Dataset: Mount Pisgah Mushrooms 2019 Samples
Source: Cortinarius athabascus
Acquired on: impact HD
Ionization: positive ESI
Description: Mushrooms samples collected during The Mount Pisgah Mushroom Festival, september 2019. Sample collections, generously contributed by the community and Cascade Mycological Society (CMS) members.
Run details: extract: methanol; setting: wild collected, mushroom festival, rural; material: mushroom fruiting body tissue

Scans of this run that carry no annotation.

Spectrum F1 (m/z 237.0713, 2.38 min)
MAJOR: 159.0336 187.0309 205.0427
MODERATE: 123.0663 135.0308 148.0881 149.0471 158.0742 160.0377 175.1033 177.0457 188.0345 206.0456 223.0553 235.0919
MINOR: 90.0044 131.0348 149.0836 235.1361

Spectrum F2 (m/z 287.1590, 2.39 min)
MAJOR: 70.0338 86.0676 110.0441 112.0596 116.0444 128.0557 128.0820 153.1167 174.0671 175.0983 181.1145 182.0985 227.1209 228.1066 285.1468 287.1586
MODERATE: 84.0512 86.0312 110.0691 115.0610 120.0547 129.0789 130.0715 131.0613 156.0544 158.0701 158.0945 168.0607 173.0839 184.1131 200.1100 224.1207 249.0486 250.1281 267.0612 268.1406

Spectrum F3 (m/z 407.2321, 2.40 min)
MAJOR: 164.0859 212.1107 230.1228 323.1861
MODERATE: 86.0668 96.0163 128.0823 165.0892 168.0811 194.0988 196.1147 210.0953 213.1142 231.1261 245.1710 258.1195 277.1789 324.1896 325.1983 353.1974 354.2008 371.2092 389.2202
MINOR: 120.0550 170.0965 200.1091 240.1077 248.1344 276.1308 372.2126

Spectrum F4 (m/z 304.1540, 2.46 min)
MAJOR: 146.0374 188.0515
MODERATE: 72.0491 132.0561 144.0580 159.0703 189.0553 205.0804 288.1470
MINOR: 118.0397 130.0399 170.0398

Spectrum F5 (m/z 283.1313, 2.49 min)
MAJOR: 239.1388 265.0833 283.1311
MODERATE: 80.0187 91.0254 120.0552 144.0566 149.0765 155.0634 170.0760 172.0912 179.0981 182.1317 194.0770 196.0944 197.0882 206.0682 210.1310 211.1059 219.0746 220.0811 222.1115 240.1419 266.0865 266.1603
MINOR: 156.0579 159.0816 171.0796 181.0679 184.0906 193.0668 209.0942 212.1089 237.1213 264.0999 267.0639

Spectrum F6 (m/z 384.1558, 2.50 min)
MAJOR: 200.0348 384.1545
MODERATE: 70.0328 72.0506 84.0510 86.0672 95.0578 110.0446 116.0443 120.0557 121.0584 123.0552 127.0608 129.0766 143.0935 147.0935 149.0736 155.0599 156.0547 166.0407 171.0935 189.1066 191.0994 195.0572 207.0820 207.1214 208.0811 209.1109 211.1029 215.1217 227.1234 237.1084 366.1444 382.1877
MINOR: 141.0425 152.0485

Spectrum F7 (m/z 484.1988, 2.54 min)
MAJOR: 86.0667 127.0508 142.0266 146.0948 152.0119 195.0102 208.0792 212.0379 226.0921 268.1043
MODERATE: 84.0512 84.9987 95.0212 97.0001 110.0443 116.0452 124.9987 127.0144 129.0776 142.0626 143.0299 144.0789 167.0129 169.1127 180.0818 184.0418 196.0143 209.0829 227.0944 236.0765 240.1086 244.1033 258.0942 269.1071 286.1171 304.1270

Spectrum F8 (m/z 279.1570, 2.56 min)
MAJOR: 86.0669 120.0550
MODERATE: 69.0382 103.0268 121.0583 166.0656 176.1226

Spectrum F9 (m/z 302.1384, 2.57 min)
MAJOR: 132.0564 159.0697
MODERATE: 70.0334 114.0286 116.0452 130.0409 141.0789 142.0412 142.0633 144.0578 160.0737 170.0387 238.1281
MINOR: 86.0669 110.0435 125.0469 144.0779 201.1051 285.1110

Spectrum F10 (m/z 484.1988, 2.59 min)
MAJOR: 127.0506 142.0268 146.0945 152.0120 195.0100 208.0794 212.0378 226.0913 268.1045
MODERATE: 84.0507 86.0668 95.0213 97.0002 99.0164 110.0438 116.0449 124.9983 129.0769 142.0631 143.0286 144.0790 167.0135 169.1129 180.0824 184.0407 187.0881 196.0129 197.1111 209.0829 227.0941 236.0763 240.1092 244.1041 269.1076 286.1160 304.1290

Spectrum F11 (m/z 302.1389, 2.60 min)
MAJOR: 132.0564 159.0700
MODERATE: 114.0283 116.0448 130.0408 135.0676 142.0419 142.0620 142.0994 144.0578 160.0722 170.0396 234.1688 238.1274
MINOR: 125.0464 141.0787

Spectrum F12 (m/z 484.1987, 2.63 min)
MAJOR: 127.0505 142.0267 146.0948 152.0118 195.0103 208.0792 212.0377 226.0909 268.1043 304.1271
MODERATE: 84.0509 86.0672 95.0213 97.0003 99.0156 110.0430 116.0451 124.9981 129.0778 142.0629 143.0291 144.0788 167.0138 169.1127 180.0828 184.0402 196.0133 209.0833 215.1222 227.0934 236.0765 240.1084 244.1037 269.1082 286.1160 320.1500

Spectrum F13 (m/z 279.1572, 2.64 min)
MAJOR: 86.0668 120.0552
MODERATE: 69.0380 166.0651
MINOR: 87.0698 277.1425

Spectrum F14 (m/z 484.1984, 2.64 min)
MAJOR: 86.0672 124.9983 127.0507 142.0266 146.0950 152.0118 195.0107 208.0789 212.0380 226.0913 268.1046 304.1280
MODERATE: 84.0506 84.9992 97.0003 99.0159 110.0443 127.0155 129.0776 142.0630 144.0785 158.0232 167.0132 169.1125 180.0820 196.0139 197.1099 209.0822 227.0935 236.0763 240.1082 244.1025 269.1080 286.1163 305.1309 320.1499

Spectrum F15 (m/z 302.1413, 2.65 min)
MAJOR: 144.0789 159.0701 194.0628 212.0746 234.1693 240.1444 250.1293 268.1403
MODERATE: 84.0512 86.0665 114.0283 130.0401 132.0569 134.0357 142.0992 144.0581 146.0377 148.0532 164.0491 170.0386 174.1068 176.0517 190.1043 192.1190 202.1042 204.1201 213.0777 216.1572 220.1162 222.1324 232.1177 235.1733 238.1283 241.1470 256.1400 269.1439

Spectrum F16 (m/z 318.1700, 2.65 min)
MAJOR: 86.0669 146.0375 188.0516
MODERATE: 110.0434 118.0404 120.0545 129.0779 144.0561 157.1121 158.0956 159.0696 170.0390 189.0544 205.0783 302.1637
MINOR: 114.0292 132.0566 147.0407 174.0675 258.0989

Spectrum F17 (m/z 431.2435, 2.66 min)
MAJOR: 86.0667 143.0945 147.0213 171.0921 173.1087 187.1250 201.1053 215.1211 243.1191
MODERATE: 70.0334 84.0151 84.0505 102.0277 110.0442 116.0444 120.0559 129.0779 132.0773 141.0422 156.0551 157.1120 158.0951 159.0565 162.0543 169.1136 187.0520 197.1101 200.0844 229.1015 229.1388 236.1341 244.1196 283.0835 286.0959 300.1109 300.1416

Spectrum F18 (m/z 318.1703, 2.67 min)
MAJOR: 86.0670 146.0373 188.0511
MODERATE: 84.0509 110.0447 120.0558 129.0777 130.0403 132.0566 144.0560 157.1125 158.0958 159.0700 170.0394 189.0538 205.0791 274.1404 302.1644
MINOR: 70.0331 137.0223 174.0628

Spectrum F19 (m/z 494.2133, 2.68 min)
MAJOR: 162.0004 169.1024
MODERATE: 70.0334 84.0509 86.0668 109.0743 110.0442 115.9903 116.0450 120.0553 129.0780 133.0768 143.9880 151.0889 156.0559 171.1273 183.1292 197.1090 201.1060 213.1068 215.1208 227.0925 244.1207 245.1052 246.1118 262.1299 279.1219 295.1149 330.1270 345.1394 348.1388 365.1672 366.1669 419.1773 492.2364 494.2189

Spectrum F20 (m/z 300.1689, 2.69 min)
MAJOR: 194.0628 212.0746 240.1440 250.1291 268.1408
MODERATE: 84.0509 86.0671 134.0361 142.0993 144.0792 146.0371 148.0530 164.0493 174.1076 176.0506 176.1229 190.1044 192.1193 202.1042 204.1203 213.0784 220.1163 222.1322 232.1170 251.1328 269.1447 272.1726 282.1582
MINOR: 114.0286 135.0428 150.0328 162.0697 166.1019 241.1478

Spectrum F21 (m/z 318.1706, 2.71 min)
MAJOR: 86.0670 146.0372 188.0517
MODERATE: 132.0562 144.0572 157.1116 159.0698 176.1099 189.0551 205.0797 216.0710
MINOR: 120.0558 130.0397

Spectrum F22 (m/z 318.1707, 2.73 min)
MAJOR: 86.0671 146.0372 188.0515
MODERATE: 144.0573 159.0700 189.0551 205.0793
MINOR: 157.1117

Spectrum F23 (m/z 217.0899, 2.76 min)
MAJOR: 83.0194 111.0176 155.0482 173.0604
MODERATE: 88.9951 99.0162 101.0317 113.0332 127.0507 156.0514 174.0643 217.0874
MINOR: 91.0259 137.0374 140.0836

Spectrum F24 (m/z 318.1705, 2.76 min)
MAJOR: 86.0665 141.1039 188.0513
MODERATE: 109.0746 130.0398 132.0567 132.0773 137.0208 142.1077 144.0580 146.0371 157.1119 159.0700 170.0395 177.0692 189.0557 205.0793 285.1693 302.1639
MINOR: 84.0525 120.0555 129.0785 179.0941 203.1225 216.0858

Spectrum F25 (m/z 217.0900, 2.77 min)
MAJOR: 83.0192 111.0176 155.0486 173.0608
MODERATE: 91.0242 99.0162 101.0324 113.0338 127.0509 137.0355 156.0526 217.0898
MINOR: 129.0301 215.1010

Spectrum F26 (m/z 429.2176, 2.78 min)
MAJOR: 149.0734 252.1448
MODERATE: 72.0492 86.0669 116.0447 124.0510 129.0784 138.0316 144.0423 150.0760 162.0548 168.0449 173.1084 184.0536 185.1456 201.1047 213.1431 215.1227 234.1323 253.1474 429.2154
MINOR: 98.0323 157.1118 165.0704 169.1129 197.1094 232.1160 308.1380

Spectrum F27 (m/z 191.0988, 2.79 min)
MAJOR: 148.0404
MODERATE: 136.0406 146.0730 147.0320 149.0465 191.0991
MINOR: 148.0776

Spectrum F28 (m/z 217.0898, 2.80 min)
MAJOR: 83.0195 111.0175 155.0482 173.0604
MODERATE: 99.0163 101.0323 113.0333 127.0509 137.0370 156.0522 171.0709 215.1009 217.0888

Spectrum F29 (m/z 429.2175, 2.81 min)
MAJOR: 149.0736 252.1450
MODERATE: 86.0669 116.0446 124.0509 138.0317 144.0427 150.0763 162.0550 168.0446 173.1087 185.1452 234.1335 253.1482 429.2175
MINOR: 201.1060 213.1425 232.1179

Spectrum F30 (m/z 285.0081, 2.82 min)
MAJOR: 92.0206 108.0176 155.9893
MODERATE: 109.0211 110.0340 129.9918 251.1607
MINOR: 156.9929

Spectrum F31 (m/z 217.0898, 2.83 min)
MAJOR: 111.0175 118.0394 155.0487 158.0622 171.0711
MODERATE: 83.0192 91.0259 99.0161 101.0323 113.0334 117.0312 127.0511 157.0540 159.0663 172.0776 173.0605

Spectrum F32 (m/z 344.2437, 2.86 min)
MAJOR: 86.0667 185.1454
MODERATE: 70.0332 72.0492 84.0511 87.0703 97.9963 102.0277 110.0450 116.0077 116.0441 120.0548 129.0780 132.0768 135.0311 152.0479 166.0653 170.0604 183.0918 183.1298 184.0774 186.1486 188.0712 202.0884 212.0291 213.1436 229.1390 230.0399 231.1548 238.1644 245.0393 250.1652 268.1773 270.1915 342.1689
MINOR: 296.1643

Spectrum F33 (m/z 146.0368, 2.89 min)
MAJOR: 91.0254 117.0314 118.0389
MODERATE: 90.0173 92.0287
MINOR: 89.0084

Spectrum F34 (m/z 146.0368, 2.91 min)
MAJOR: 91.0254 117.0311 118.0394
MODERATE: 92.0287 119.0430
MINOR: 90.0170

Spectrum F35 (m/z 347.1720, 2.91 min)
MAJOR: 141.1042 170.0609
MODERATE: 72.0491 86.0666 109.0746 142.0622 142.1070 152.0481 184.0772 188.0730 202.0892 205.0642 313.1669 345.1918
MINOR: 120.0553 132.0774 178.0760 304.1887

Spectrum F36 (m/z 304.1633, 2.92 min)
MAJOR: 178.0511
MODERATE: 84.0152 86.0666 96.0175 110.0341 112.0122 114.0290 122.0358 127.0875 142.0275 144.0448 160.0391 162.0547 170.0600 179.0540 236.1346 259.1287 286.0957 304.1631
MINOR: 102.0286 161.0441 188.0722

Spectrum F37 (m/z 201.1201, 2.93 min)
MAJOR: 171.0710 201.1209
MODERATE: 86.0677 91.0265 95.0591 105.0433 115.0278 117.0424 118.0395 121.0360 121.0750 128.0378 130.0428 132.0560 142.0569 143.0511 145.0542 154.0396 157.0783 158.0719 168.0434 172.0751 173.0823 176.0884 182.0979 185.0797
MINOR: 77.0088 96.0153 109.0705 140.0111 154.1027 157.0534 186.0990 193.0345

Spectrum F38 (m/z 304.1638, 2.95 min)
MAJOR: 178.0506
MODERATE: 86.0676 110.0443 112.0127 114.0285 127.0869 142.0268 144.0429 160.0388 162.0549 170.0608 176.0507 177.0586 179.0523 188.0729 288.1468 302.1959 304.1661
MINOR: 96.0157 98.0308 109.0745 142.0617 154.1010 161.0452 286.1599

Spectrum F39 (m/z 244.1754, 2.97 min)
MAJOR: 84.0512 102.0638 130.0617
MODERATE: 72.0491 85.0547 159.0624 198.1675
MINOR: 86.0669 242.1031

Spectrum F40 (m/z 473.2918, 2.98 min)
MAJOR: 86.0672 215.1222 243.1188
MODERATE: 70.0337 72.0494 102.0280 116.0451 120.0550 129.0782 130.0632 132.0778 143.0929 156.0574 157.1106 159.0684 171.0932 183.0931 185.1105 185.1449 197.1102 199.1622 201.1058 213.1065 213.1427 216.1249 225.1063 229.1034 229.1403 231.1555 236.1341 242.1344 244.1210 456.2527 470.2502 471.2206 471.2766
